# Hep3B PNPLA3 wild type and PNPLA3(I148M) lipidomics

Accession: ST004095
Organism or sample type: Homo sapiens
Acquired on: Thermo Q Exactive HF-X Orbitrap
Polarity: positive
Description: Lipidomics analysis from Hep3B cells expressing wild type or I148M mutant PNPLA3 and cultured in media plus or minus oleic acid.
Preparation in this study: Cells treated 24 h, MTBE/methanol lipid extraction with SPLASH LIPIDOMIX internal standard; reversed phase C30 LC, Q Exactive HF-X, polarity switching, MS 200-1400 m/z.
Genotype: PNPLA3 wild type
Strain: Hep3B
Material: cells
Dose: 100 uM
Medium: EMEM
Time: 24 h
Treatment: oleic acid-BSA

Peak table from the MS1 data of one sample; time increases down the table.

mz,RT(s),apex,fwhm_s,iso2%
613.5187,730,3.6e6,8,-
1076.0318,730,2.5e6,5,44
776.5168,730,1.7e6,4,-
730.6820,730,6.7e5,20,-
1292.0480,730,6.3e5,6,-
1318.0624,730,6.3e5,4,-
1082.0404,730,6.3e5,3,-
576.4751,731,3.8e6,8,10
582.5566,731,3.8e6,8,-
1125.9800,731,1.5e6,9,-
282.2790,731,1.5e6,8,-
657.5925,731,1.1e6,27,-
1635.5262,731,1.1e6,4,-
890.6556,731,1.0e6,9,-
1332.0799,731,8.2e5,10,-
565.5187,731,8.2e5,7,-
1113.9873,731,8.1e5,5,-
639.5348,731,7.9e5,7,-
683.6569,732,8.0e5,28,-
1078.7256,732,7.4e5,9,-
903.8197,733,2.2e6,3,-
864.5734,733,8.2e5,10,-
313.3209,733,7.9e5,21,-
526.5191,733,7.6e5,5,-
728.5201,733,5.7e5,9,-
369.3511,733,5.7e5,18,-
776.5451,733,4.1e6,11,12
570.4573,733,2.0e6,39,-
591.5343,733,1.9e6,16,-
693.6863,733,8.1e5,9,-
720.6105,733,6.8e5,14,-
918.6066,734,2.2e6,6,-
641.5498,734,1.6e6,6,-
658.5404,734,1.5e6,5,-
658.5096,735,1.4e6,32,-
587.4644,735,1.3e6,15,-
901.5790,735,9.0e5,5,-
663.4947,735,8.8e5,8,-
887.6353,735,7.5e5,15,-
1582.1009,735,5.7e5,5,-
838.5586,736,7.6e6,10,27
836.5436,736,3.0e6,15,-
719.6079,736,1.6e6,11,-
666.6583,736,1.0e6,25,-
658.5958,737,5.9e5,18,-
703.6544,737,5.7e5,22,-
886.6318,738,1.2e6,14,-
833.6522,738,1.0e6,9,-
438.3787,738,6.6e5,32,-
667.6132,739,1.8e6,28,-
665.5979,739,1.5e6,27,-
724.6044,739,1.2e6,18,-
556.4416,739,1.1e6,54,-
699.6035,739,1.1e6,21,-
592.5376,739,8.2e5,15,-
561.4488,739,7.4e5,6,-
804.5513,739,6.4e5,18,-
810.6887,739,6.3e5,9,-
313.2735,739,5.8e5,14,-
681.6501,740,5.7e6,26,-
833.5861,740,3.6e6,34,-
577.5187,740,2.2e6,12,-
745.6561,740,2.0e6,13,-
614.4836,740,2.0e6,26,-
844.5843,740,1.8e6,9,-
526.4312,740,1.6e6,39,-
683.6081,740,1.6e6,28,-
702.5361,740,1.4e6,25,-
742.5733,740,1.2e6,18,-
540.4468,740,1.1e6,42,-
584.4728,740,1.1e6,56,-
628.4992,740,1.0e6,32,-
227.0701,740,1.0e6,29,-
707.4905,740,5.9e5,18,-
902.8166,740,1.7e6,4,-
274.2738,740,1.6e6,22,-
482.4049,740,1.5e6,31,-
702.6514,740,1.3e6,27,-
613.4799,740,1.2e6,5,-
608.5247,740,9.5e5,8,-
821.5832,740,8.6e5,11,-
468.3892,740,7.6e5,19,-
384.3257,740,6.0e5,13,-
723.6018,741,2.0e6,22,-
729.6603,741,1.3e6,16,-
707.6049,741,1.3e6,20,-
672.5251,741,7.5e5,38,-
791.5718,741,7.2e5,14,-
629.4540,741,5.6e5,6,-
665.6550,743,2.0e6,31,-
578.5224,743,1.1e6,13,-
828.6218,743,6.4e5,7,-
790.5751,743,6.1e5,7,-
586.5168,744,1.4e6,6,-
246.1011,744,8.6e5,37,-
718.5736,745,7.9e6,12,12
858.5973,745,3.1e6,5,-
744.5891,745,2.5e6,7,-
882.5981,745,1.9e6,5,-
632.5248,745,7.9e5,5,-
604.5379,745,6.3e5,5,-
856.5817,746,3.4e6,5,-
820.6210,746,1.1e6,5,-
564.5348,747,3.9e6,7,-
546.5240,747,2.9e6,8,-
772.5235,747,1.6e6,4,-
778.6063,747,1.2e6,4,-
601.5177,747,8.6e5,4,-
728.7869,748,5.1e6,4,-
740.4240,748,5.1e6,6,-
1571.1788,748,2.9e6,4,-
1568.1614,748,2.5e6,5,-
741.4395,748,2.0e6,4,-
719.5409,748,9.9e5,4,-
795.5687,749,5.4e6,44,-
757.6206,749,3.2e6,9,-
932.6228,749,3.0e6,6,-
1596.1896,749,2.9e6,6,-
1491.1828,749,2.6e6,6,-
655.5652,749,2.5e6,5,-
1544.1563,749,2.2e6,18,-
1466.1694,749,2.0e6,4,-
1476.0986,749,1.5e6,3,-
745.5578,749,1.4e6,4,-
1518.1422,749,3.4e6,5,-
1516.1254,749,1.8e6,4,-
1502.1138,750,2.3e6,4,-
1594.1773,750,2.0e6,5,-
760.4560,751,5.9e6,4,-
760.7359,751,4.3e6,15,-
1887.4452,751,2.1e6,3,-
1519.6427,751,1.5e6,3,-
629.5495,752,3.8e6,8,-
760.9857,752,3.6e6,5,-
768.7860,752,1.5e6,9,-
755.4760,753,5.5e6,13,-
214.4624,753,4.7e6,22,-
1900.4527,753,4.6e6,5,-
760.7579,753,3.7e6,5,-
1531.6505,753,3.0e6,7,-
1543.1486,753,2.0e6,7,-
906.6046,754,4.9e6,7,-
1900.9549,754,4.4e6,7,-
761.2105,754,2.6e6,8,-
760.9691,755,6.0e6,11,-
771.5739,755,3.2e6,12,-
761.9823,755,3.0e6,11,-
779.5583,755,2.1e6,5,-
1151.3638,755,2.0e6,7,-
1913.4577,755,3.0e6,7,-
760.9488,755,2.8e6,12,-
1913.9588,755,2.7e6,6,-
770.5597,755,1.6e6,5,-
302.7896,756,2.5e6,12,-
1578.1451,757,6.5e6,9,55
1528.1294,757,3.7e6,13,-
760.1781,757,2.8e6,6,-
760.4561,758,5.7e6,3,-
651.5347,758,4.1e6,5,-
1556.1484,758,2.3e6,11,-
767.7741,759,5.8e6,12,-
214.4668,759,2.9e6,11,-
780.1853,760,6.5e6,10,-
793.0950,760,6.2e6,12,-
781.1781,760,3.4e6,11,-
1545.1640,760,2.2e6,5,-
692.5226,761,5.0e6,6,-
787.4937,761,3.5e6,12,-
760.4321,761,3.0e6,4,-
787.0171,762,2.6e6,9,-
1570.6718,762,2.0e6,8,-
1557.6667,762,1.8e6,9,-
1576.2077,763,2.9e6,8,-
786.7101,764,5.1e6,17,-
840.5743,764,4.2e6,11,-
908.6218,764,2.6e6,7,-
758.6256,765,7.6e6,12,-
1507.1434,766,4.9e6,11,-
786.4898,767,6.0e6,15,-
786.4167,767,3.6e6,10,-
750.5422,767,2.0e6,4,-
824.5562,767,1.6e6,9,-
756.5529,767,2.9e6,16,-
814.5591,767,2.3e6,8,-
1651.1747,767,1.8e6,4,-
1436.0677,768,6.2e6,6,58
865.5782,768,3.9e6,6,-
786.4420,768,3.0e6,12,-
740.5193,769,3.0e6,8,-
1534.1622,769,1.5e6,9,-
762.5492,769,1.4e6,6,-
570.4568,769,9.9e5,7,-
1000.9002,770,2.2e6,3,-
757.5576,770,1.9e6,16,-
986.8851,770,1.7e6,3,-
787.4699,770,1.3e6,6,-
780.1946,773,5.5e6,14,-
793.0847,773,5.2e6,14,-
738.6530,773,3.6e6,8,-
750.5242,773,3.3e6,8,-
